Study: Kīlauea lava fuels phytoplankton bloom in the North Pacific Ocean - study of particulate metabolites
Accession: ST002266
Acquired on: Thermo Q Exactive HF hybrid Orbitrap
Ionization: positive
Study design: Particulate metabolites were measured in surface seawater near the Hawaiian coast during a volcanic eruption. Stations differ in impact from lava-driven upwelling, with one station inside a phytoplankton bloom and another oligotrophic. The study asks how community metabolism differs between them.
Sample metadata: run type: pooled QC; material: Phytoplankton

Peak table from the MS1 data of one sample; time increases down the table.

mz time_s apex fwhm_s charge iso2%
309.175 364 5.8e4 3 - -
259.154 364 4.1e4 3 - -
165.114 364 3.2e4 4 - -
209.037 365 3.5e4 26 - -
102.092 366 1.0e5 7 - -
135.102 366 3.3e4 19 - -
171.138 366 3.1e4 20 - -
355.763 367 1.2e5 3 2 -
123.551 367 5.9e4 22 - -
90.009 367 3.5e4 11 - -
99.014 368 4.2e4 6 - -
214.253 368 3.5e4 24 - -
180.544 368 3.3e4 3 - -
95.044 369 2.7e5 57 - -
207.138 369 4.5e4 2 - -
304.691 369 3.5e4 15 - -
119.086 369 3.3e4 3 - -
392.288 369 3.1e4 18 - -
128.951 370 3.0e5 19 - -
98.014 370 3.7e4 9 - -
189.065 370 3.1e4 7 - -
349.265 371 1.0e5 3 - -
144.890 371 4.3e4 14 - -
138.932 371 4.3e4 6 - -
166.899 371 4.0e4 6 - -
109.960 371 3.6e4 6 - -
122.476 371 3.5e4 9 - -
249.185 372 3.4e4 13 - -
119.086 372 3.1e4 8 - -
95.044 373 2.6e5 3 - -
102.092 373 9.1e4 8 - -
236.165 373 2.4e5 4 1 -
99.014 373 5.0e4 8 - -
268.882 373 4.5e4 104 - -
272.199 374 4.3e4 7 - -
224.972 374 3.8e4 44 - -
713.067 375 3.3e4 32 - -
380.192 376 6.9e4 3 - -
349.265 376 9.2e4 3 - -
201.146 376 5.7e4 39 - -
426.296 376 5.5e4 2 - -
112.520 376 3.3e4 16 - -
408.223 376 3.1e4 2 - -
260.936 377 3.1e4 13 - -
120.024 377 1.9e5 16 - -
566.428 378 8.4e4 3 - -
283.718 378 4.8e4 3 - -
95.050 379 4.3e5 10 - -
125.038 379 2.4e5 20 - -
203.128 379 7.1e4 3 - -
323.128 379 6.9e4 3 - -
360.190 380 7.5e4 2 - -
361.197 380 7.2e4 3 - -
182.581 380 6.6e4 2 - -
162.068 380 5.2e4 2 - -
359.184 380 5.0e4 2 - -
178.099 380 4.5e4 3 - -
90.009 380 3.6e4 5 - -
103.051 380 3.2e4 9 - -
218.157 381 3.0e5 62 - -
193.063 381 3.4e4 12 - -
343.173 381 6.4e4 2 - -
338.218 381 4.4e4 2 - -
246.955 381 3.8e4 21 - -
213.018 381 3.4e4 5 - -
112.018 382 3.3e5 60 - -
95.044 382 2.9e5 3 - -
94.546 382 2.3e5 16 - -
140.068 382 3.5e4 18 - -
198.149 382 3.7e5 3 - -
216.160 382 1.8e5 3 - -
170.154 382 4.9e4 3 - -
123.056 382 3.4e4 3 - -
130.086 382 3.2e4 13 - -
296.141 383 5.5e4 2 - -
90.009 383 3.3e4 6 - -
101.769 383 3.5e4 16 - -
412.305 385 1.2e5 3 2 -
135.081 385 4.5e4 17 - -
254.986 385 3.1e4 5 - -
356.254 385 5.4e4 6 - -
124.544 386 2.4e5 21 - -
119.086 386 3.8e4 13 - -
174.999 386 3.1e4 12 - -
496.181 387 4.6e4 2 - -
151.005 387 4.6e4 14 - -
304.248 387 4.1e4 20 - -
95.546 387 3.9e4 22 - -
114.965 388 4.1e4 26 - -
328.837 388 3.7e4 72 - -
240.139 388 7.3e4 52 - -
623.007 388 5.4e4 2 - -
625.004 388 5.1e4 2 - -
126.542 388 3.2e4 8 - -
180.073 389 4.0e5 21 - -
278.027 389 3.4e5 24 - -
231.116 389 2.1e5 15 - -
100.113 389 1.9e5 244 - -
274.090 389 1.7e5 3 - -
370.067 389 1.7e5 24 - -
293.999 389 1.5e5 10 - -
199.181 389 1.5e5 21 - -
216.095 389 1.3e5 18 - -
102.092 389 1.3e5 14 - -
148.112 389 1.1e5 19 - -
176.554 389 1.1e5 7 - -
196.550 389 9.4e4 9 - -
380.095 389 9.2e4 23 - -
228.232 389 8.7e4 3 - -
262.050 389 8.4e4 20 - -
190.058 389 7.8e4 10 - -
199.054 389 5.7e4 10 - -
372.063 389 5.7e4 22 - -
315.096 389 5.4e4 10 - -
128.107 389 5.4e4 10 - -
317.091 389 4.8e4 15 - -
99.014 389 4.7e4 5 - -
132.035 389 4.7e4 19 - -
180.544 389 4.6e4 7 - -
175.535 389 4.3e4 6 - -
140.143 389 4.1e4 7 - -
329.040 389 4.0e4 20 - -
182.027 389 3.3e4 20 - -
319.054 389 3.0e5 21 1 -
339.069 389 2.7e5 17 1 -
189.060 389 1.6e5 16 2 -
217.089 389 1.6e5 20 - -
201.150 389 1.5e5 58 - -
167.548 389 1.5e5 20 2 -
279.159 389 1.4e5 15 - -
213.925 389 1.3e5 4 - -
101.980 389 1.3e5 6 - -
391.284 389 1.1e5 65 1 -
172.153 389 9.0e4 9 - -
214.252 389 8.4e4 6 - -
181.072 389 7.9e4 18 - -
187.126 389 6.6e4 11 - -
160.023 389 6.3e4 26 - -
166.899 389 5.3e4 13 - -
109.960 389 5.2e4 17 - -
145.073 389 3.7e4 14 - -
150.128 389 3.7e4 10 - -
218.937 389 3.5e4 6 - -
134.097 389 3.4e4 26 - -
249.938 389 3.4e4 12 - -
354.033 389 3.3e4 11 - -
195.102 389 3.3e4 42 - -
154.889 389 3.3e4 4 - -
102.055 389 3.3e4 5 - -
122.618 389 3.2e4 5 - -
149.096 389 3.1e4 12 - -
405.807 390 1.1e5 2 - -
202.144 390 6.7e4 57 - -
185.115 390 5.7e4 6 - -
135.102 390 3.8e4 26 - -
382.043 390 3.7e4 3 - -
193.063 390 3.6e4 7 - -
177.091 390 3.5e4 3 - -
179.126 390 3.4e4 29 - -
277.098 390 3.2e4 10 - -
201.131 390 1.2e5 62 - -
159.030 390 1.1e5 18 - -
180.574 390 9.1e4 23 - -
153.127 390 7.1e4 5 - -
114.967 390 3.5e4 35 - -
94.546 391 2.2e5 6 - -
440.312 391 2.0e5 3 1 -
195.051 391 4.9e4 21 - -
125.071 391 3.8e4 39 - -
135.117 391 3.6e4 21 - -
171.138 392 4.1e4 11 - -
140.068 392 3.4e4 7 - -
95.044 392 3.6e5 12 - -
209.201 392 5.7e4 37 - -
124.544 393 2.4e5 9 - -
213.282 393 5.2e4 8 - -
101.768 393 4.2e4 5 - -
102.301 393 4.1e4 22 - -
120.024 393 1.9e5 3 - -
214.257 393 6.4e4 11 - -
198.185 393 5.3e4 14 - -
119.086 393 4.1e4 15 - -
279.031 393 4.0e4 21 - -
125.060 393 3.1e4 5 - -
142.996 394 4.1e4 17 - -
157.085 394 3.3e4 13 - -
143.070 394 3.2e4 18 - -
382.243 394 1.2e5 2 - -
387.199 394 1.1e5 2 - -
340.190 394 6.3e4 2 - -
111.541 395 3.6e5 205 - -
123.551 395 7.4e4 17 - -
144.890 395 5.3e4 16 - -
138.932 395 4.8e4 17 - -
122.476 395 4.5e4 15 - -
207.985 395 4.0e4 49 - -
112.076 395 3.6e4 35 - -
110.081 395 3.4e4 14 - -
143.107 395 3.2e4 24 - -
128.019 395 3.2e4 14 - -
